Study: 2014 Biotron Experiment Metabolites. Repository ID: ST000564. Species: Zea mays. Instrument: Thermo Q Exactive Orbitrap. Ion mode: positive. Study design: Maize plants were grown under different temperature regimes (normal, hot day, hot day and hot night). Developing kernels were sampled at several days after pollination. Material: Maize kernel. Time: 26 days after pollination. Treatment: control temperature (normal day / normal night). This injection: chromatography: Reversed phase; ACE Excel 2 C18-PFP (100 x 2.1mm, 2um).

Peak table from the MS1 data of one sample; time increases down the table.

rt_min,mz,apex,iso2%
0.03,84.0567,1.7e5,-
0.03,83.0500,1.2e5,-
0.04,95.0502,3.9e5,-
0.04,118.0530,2.1e5,-
0.04,109.0402,1.5e5,-
0.04,148.0744,1.4e5,-
0.04,188.1059,1.2e5,-
0.04,81.0262,1.0e5,-
0.04,125.0349,1.0e5,-
0.04,94.0333,1.0e5,-
0.04,119.0483,8.9e4,-
0.04,131.0482,8.6e4,-
0.04,177.1031,8.4e4,-
0.04,202.1091,1.1e6,-
0.04,162.0796,8.3e5,-
0.04,179.0929,5.0e5,-
0.04,174.0904,4.8e5,-
0.04,123.0432,4.4e5,-
0.04,136.0871,3.9e5,-
0.04,94.0291,2.6e5,-
0.04,104.0375,2.4e5,-
0.04,152.1059,2.2e5,-
0.04,96.0689,1.9e5,-
0.04,159.0667,1.7e5,-
0.04,200.0932,1.4e5,-
0.04,94.0724,9.8e4,-
0.04,82.0335,9.1e4,-
0.07,126.0669,1.5e6,-
0.07,86.0359,1.4e6,-
0.07,153.0776,1.4e6,-
0.07,97.0770,1.2e6,-
0.07,124.0238,1.2e6,-
0.07,137.0827,1.1e6,-
0.07,129.0549,1.0e6,-
0.07,166.1092,9.5e5,-
0.07,102.0921,8.9e5,-
0.07,113.0715,7.7e5,-
0.07,140.0823,7.4e5,-
0.07,124.0511,6.1e5,-
0.07,138.0667,5.9e5,-
0.07,121.0523,5.9e5,-
0.07,167.0933,5.7e5,-
0.07,122.0718,5.2e5,-
0.07,96.0565,5.1e5,-
0.07,165.0770,4.0e5,-
0.07,123.0927,3.6e5,-
0.07,122.0467,3.6e5,-
0.07,152.0823,3.2e5,-
0.07,105.0434,1.4e6,-
0.07,88.0764,9.9e5,-
0.07,171.1494,3.1e5,-
0.07,212.1185,2.8e5,-
0.08,120.0155,5.5e5,-
0.08,183.9855,9.1e5,-
0.08,223.0151,6.8e5,-
0.08,120.0260,6.5e5,-
0.08,91.0092,4.1e5,-
0.08,304.9165,3.7e5,-
0.08,91.0065,3.4e5,-
0.08,92.5039,3.3e5,-
0.08,227.0158,2.2e5,-
0.08,190.9788,1.8e5,-
0.09,140.9959,1.4e6,-
0.09,153.9938,1.4e6,-
0.09,90.0060,1.3e6,-
0.09,336.8029,1.1e6,-
0.09,148.4747,1.0e6,-
0.09,201.9913,9.1e5,-
0.09,137.9878,8.9e5,-
0.09,155.9909,8.9e5,-
0.09,142.9592,8.7e5,-
0.09,112.9674,7.3e5,-
0.09,188.9790,7.2e5,-
0.09,99.5146,7.1e5,-
0.09,185.9836,6.9e5,-
0.09,122.9646,6.7e5,-
0.09,100.0118,6.5e5,-
0.09,298.9253,6.5e5,-
0.09,157.9742,6.3e5,-
0.09,87.0049,6.2e5,-
0.09,158.9862,5.6e5,-
0.09,199.0011,5.3e5,-
0.09,155.9742,5.2e5,-
0.09,142.9913,5.1e5,-
0.09,289.8889,4.5e5,-
0.09,400.8450,4.5e5,-
0.09,119.5276,4.4e5,-
0.09,105.5204,4.3e5,-
0.09,94.0658,3.5e5,-
0.09,118.0285,3.4e5,-
0.09,118.5274,3.4e5,-
0.09,104.5127,2.0e5,-
0.09,195.9938,1.4e6,-
0.09,127.0393,1.4e6,-
0.09,107.5181,1.3e6,-
0.09,131.9746,1.3e6,-
0.09,276.8968,7.9e5,-
0.09,282.9106,6.8e5,-
0.09,304.8919,5.8e5,-
0.09,138.4956,5.7e5,-
0.09,163.4911,5.4e5,-
0.09,91.0281,5.3e5,-
0.09,172.9568,4.6e5,-
0.09,193.9302,4.6e5,-
0.09,115.9645,4.1e5,-
0.09,101.5093,2.8e5,-
0.09,143.0342,2.7e5,-
0.09,175.4921,2.6e5,-
0.09,137.0599,1.7e5,-
0.09,108.5184,1.6e5,-
0.09,174.9536,1.4e5,-
0.10,162.9983,1.5e6,-
0.10,145.0354,1.2e6,-
0.10,113.0602,8.1e5,-
0.10,147.0310,5.5e5,-
0.10,167.9986,3.8e5,-
0.10,173.0303,3.7e5,-
0.10,190.9930,3.4e5,-
0.10,143.0398,3.3e5,-
0.10,146.1653,2.9e5,-
0.10,116.5246,2.7e5,-
0.10,164.9944,2.7e5,-
0.10,97.0404,2.6e5,-
0.10,156.9663,2.1e5,-
0.10,227.9829,2.1e5,-
0.10,104.0712,2.0e5,-
0.10,144.0657,2.0e5,-
0.10,129.0661,2.0e5,-
0.10,214.0036,1.8e5,-
0.10,204.0868,8.7e4,-
0.10,295.8967,8.7e4,-
0.10,178.9909,4.0e5,-
0.10,165.9830,3.8e5,-
0.10,172.9773,3.6e5,-
0.10,126.0553,3.5e5,-
0.10,84.0452,2.6e5,-
0.10,108.0235,2.4e5,-
0.10,218.9844,2.0e5,-
0.10,82.0229,1.7e5,-
0.10,72.0453,1.6e5,-
0.10,190.0035,1.6e5,-
0.10,161.0030,1.2e5,-
0.10,162.0023,1.1e5,-
0.10,163.9981,9.2e4,-
0.10,95.0446,8.6e4,-
0.11,111.0445,6.5e5,-
0.11,86.0608,5.0e5,-
0.11,226.9513,1.7e5,-
0.11,128.1073,1.6e5,-
0.11,86.0972,1.4e5,-
0.11,96.0451,1.4e5,-
0.11,121.0653,9.9e4,-
0.11,95.0611,8.6e4,-
0.11,108.0450,2.4e5,-
0.11,193.9739,2.2e5,-
0.11,110.0606,2.0e5,-
0.11,93.0221,1.6e5,-
0.14,83.0499,9.8e4,-
0.14,97.0655,2.5e5,-
0.14,120.0561,9.0e4,-
0.15,103.0509,2.6e5,-
0.15,165.0417,1.1e5,-
0.16,163.0458,2.4e5,-
0.16,120.0448,1.2e5,-
0.16,181.0088,1.1e5,-
0.16,136.0396,8.1e4,-
0.16,81.5212,1.1e6,-
0.16,91.0282,4.6e5,-
0.16,82.5379,2.4e5,-
0.16,92.5229,1.9e5,-
0.16,255.9443,1.1e5,-
0.16,149.0304,9.9e4,-
0.17,101.0604,1.3e6,-
0.17,90.9773,5.1e5,-
0.17,90.0557,3.9e5,-
0.17,112.0398,3.3e5,-
0.17,113.0967,1.9e5,-
0.17,80.0503,1.8e5,-
0.17,185.0234,5.8e5,-
0.17,143.1069,4.2e5,-
0.17,128.0709,3.5e5,-
0.17,99.0811,2.2e5,-
0.17,85.0656,2.2e5,-
0.17,97.9921,1.7e5,-
0.17,138.0553,1.1e5,-
0.19,129.0914,7.6e5,-
0.19,176.9720,5.9e5,-
0.19,127.0757,3.6e5,-
0.19,111.0808,3.1e5,-
0.19,158.0030,2.3e5,-
0.19,76.0402,1.9e5,-
0.19,127.1121,1.7e5,-
0.19,118.0503,1.7e5,-
0.19,119.0608,1.6e5,-
0.19,157.1226,1.4e5,-
0.19,135.0556,1.1e5,-
0.19,81.0707,8.1e4,-
0.20,87.0449,4.2e5,-
0.20,139.0756,1.5e5,-
0.20,204.9669,1.3e5,-
0.21,99.0448,4.9e5,-
0.21,70.0132,4.8e5,-
0.21,125.0965,2.5e5,-
0.21,130.0083,1.4e5,-
0.21,85.0292,5.0e5,-
0.21,114.0555,4.7e5,-
0.21,108.5370,3.7e5,-
0.21,141.0548,1.3e5,-
0.21,101.5281,9.2e4,-
0.21,155.0705,8.5e4,-
0.22,88.0400,1.9e5,-
0.23,119.0820,7.1e5,-
0.24,100.0334,2.6e5,-
0.24,109.1018,1.1e5,-
0.24,199.9967,9.1e4,-
0.25,141.0913,2.8e5,-
0.25,94.0061,1.4e5,-
0.25,130.0501,1.3e5,-
0.25,155.1069,1.1e5,-
0.26,220.9345,2.0e5,-
0.27,148.0188,1.5e5,-
0.27,152.9474,3.5e5,-
0.27,145.0498,2.2e5,-
0.27,139.1120,9.8e4,-
0.28,117.0551,3.8e5,-
0.28,129.0549,3.7e5,-
0.28,203.0339,8.4e4,-
0.30,104.0348,2.7e5,-
0.32,82.0271,2.8e5,-
0.35,138.0553,8.3e4,-
0.36,157.9930,3.2e5,-
0.36,156.0424,3.1e5,-
0.36,115.0395,2.3e5,-
0.37,177.9799,3.3e5,-
0.37,125.0238,1.2e5,-
0.40,132.0040,1.7e5,-
0.42,112.0510,1.4e5,-
0.42,104.5239,1.2e5,-
0.45,163.0601,1.5e5,-
0.45,168.0247,1.0e5,-
0.45,162.0076,7.5e5,-
0.45,97.0291,6.5e5,-
0.45,103.0395,3.6e5,-
0.45,170.9579,1.6e5,-
0.45,102.0213,1.2e5,-
0.46,122.0198,6.6e5,-
0.50,195.9683,1.2e5,-
0.50,96.0451,8.8e4,-
0.51,141.0718,1.1e5,-
0.51,157.0864,9.2e4,-
0.51,79.5204,1.6e5,-
0.51,256.9083,9.7e4,-
0.52,157.9742,1.7e5,-
0.52,88.5256,1.5e5,-
0.52,109.0290,1.3e5,-
0.53,120.0240,2.5e5,-
0.55,232.9283,8.7e4,-
0.56,153.9562,4.9e5,-
0.56,97.0083,8.9e4,-
0.56,81.5213,3.6e5,-
0.56,125.0031,1.6e5,-
0.56,163.9650,1.4e5,-
0.56,152.9977,1.3e5,-
0.56,93.0160,1.1e5,-
0.56,194.9438,1.1e5,-
0.57,83.0224,9.1e4,-
0.59,200.9473,1.1e5,-
0.60,141.9780,3.0e5,-
0.60,172.9524,9.4e4,-
0.60,167.9773,2.7e5,-
0.60,100.9996,2.7e5,-
0.61,98.9849,4.6e5,-
0.61,114.9716,1.9e5,-
0.61,181.9510,1.5e5,-
0.61,134.9582,9.7e4,-
0.61,119.0100,9.0e4,-
0.61,148.9763,1.1e6,-
0.61,150.0143,7.1e5,-
0.61,126.9985,5.9e5,-
0.61,176.9806,1.6e5,-
0.61,118.9623,1.0e5,-
0.61,187.9642,8.3e4,-
0.62,136.9535,1.5e6,-
0.62,99.0040,4.4e5,-
0.62,164.9483,2.9e5,-
0.62,125.9616,2.0e5,-
0.62,138.9863,1.8e5,-
0.62,107.9510,1.4e5,-
0.63,116.9667,1.5e6,-
0.63,135.9457,7.1e5,-
0.63,144.9613,4.4e5,-
0.63,161.9697,3.6e5,-
0.63,140.9822,1.7e5,-
0.63,117.9666,1.3e5,-
0.63,163.9405,3.0e5,-
0.63,129.1389,1.1e5,-
0.63,204.9575,1.0e5,-
0.64,113.0239,3.6e5,-
0.64,115.9705,1.4e5,-
0.64,160.1810,1.1e5,-
0.65,154.9804,1.5e5,-
0.65,83.0396,1.2e5,-
0.65,227.9448,9.2e4,-
0.65,151.9501,7.9e5,-
0.65,202.9806,2.7e5,-
0.65,207.9861,2.6e5,-
0.65,119.0195,2.5e5,-
0.65,94.0459,1.9e5,-
0.65,156.9750,1.5e5,-
0.65,194.9751,1.5e5,-
0.65,197.0412,1.3e5,-
0.65,214.9321,1.3e5,-
0.65,270.9552,1.2e5,-
0.65,70.9805,1.0e5,-
0.65,71.0300,9.4e4,-
0.65,268.9610,9.0e4,-
0.65,198.0016,9.0e4,-
0.65,170.9616,8.1e4,-
0.66,100.0251,1.1e6,15
0.66,200.9731,5.9e5,25
0.66,155.0305,5.7e5,15
0.66,157.0151,4.6e5,-
0.66,260.0106,4.4e5,38
0.66,171.9593,3.9e5,-
0.66,118.0357,3.8e5,-
0.66,170.0467,3.6e5,-
0.66,170.0412,2.3e5,-
0.66,212.9364,2.0e5,-
0.66,281.9438,1.8e5,-
0.66,263.9470,1.7e5,-
0.66,235.9522,1.6e5,-
0.66,179.9909,1.5e5,-
0.66,249.9261,1.5e5,-
0.66,260.9248,1.4e5,-
0.66,91.5432,1.3e5,-
0.66,225.9964,1.2e5,-
0.66,135.9566,1.2e5,-
0.66,265.9307,9.6e4,-
0.66,149.0230,9.3e4,-
0.66,311.0743,8.9e4,-
0.66,244.9473,8.9e4,-
0.66,208.9905,8.2e4,-
0.66,196.9691,8.1e4,-
0.66,241.9998,1.5e6,27
0.66,114.9882,1.5e6,15
0.66,167.9637,1.0e6,-
0.66,164.0407,1.0e6,13
0.66,144.9479,8.7e5,-
0.66,187.0569,7.1e5,14
0.66,114.0042,6.4e5,16
0.66,147.0254,5.7e5,-
0.66,192.9847,4.8e5,32
0.66,147.0143,3.5e5,-
0.66,83.0384,2.3e5,-
0.66,150.0250,2.0e5,-
0.66,216.0008,1.9e5,-
0.66,158.9727,1.9e5,-
0.66,258.9283,1.7e5,-
0.66,257.9775,1.7e5,-
0.66,165.0249,1.5e5,-
0.66,283.9413,1.5e5,-
0.66,273.9496,1.4e5,-
0.66,173.0413,1.3e5,-
0.66,313.0720,1.3e5,-
0.66,221.9820,1.3e5,-
0.66,240.9175,1.3e5,-
0.66,277.0947,1.2e5,-
0.66,157.0499,1.2e5,-
0.66,265.0161,1.2e5,-
0.66,117.9462,1.1e5,-
0.66,160.9935,1.0e5,-
0.66,272.9422,9.0e4,-
0.66,174.9855,9.0e4,-
0.66,262.9236,8.7e4,-
0.66,188.0522,8.6e4,-
0.66,161.0299,8.5e4,-
0.66,204.9283,8.3e4,-
0.67,152.0098,7.8e5,29
0.67,169.9606,6.0e5,-
0.67,153.9488,5.5e5,-
0.67,216.9512,4.7e5,-
0.67,184.9700,4.7e5,-
0.67,126.9374,4.5e5,-
0.67,190.9795,4.0e5,-
0.67,142.0355,3.7e5,-
0.67,83.5368,3.5e5,-
0.67,234.9617,3.1e5,-
0.67,192.9770,2.9e5,-
0.67,82.0147,2.7e5,-
0.67,240.9311,2.4e5,-
0.67,255.9389,2.2e5,-
0.67,170.0303,2.1e5,-
0.67,130.9331,1.9e5,-
0.67,160.0456,1.8e5,-
0.67,286.9591,1.6e5,-
0.67,239.9665,1.5e5,-
0.67,263.9339,1.4e5,-
0.67,172.9426,1.4e5,-
0.67,134.9873,1.3e5,-
0.67,221.9313,1.3e5,-
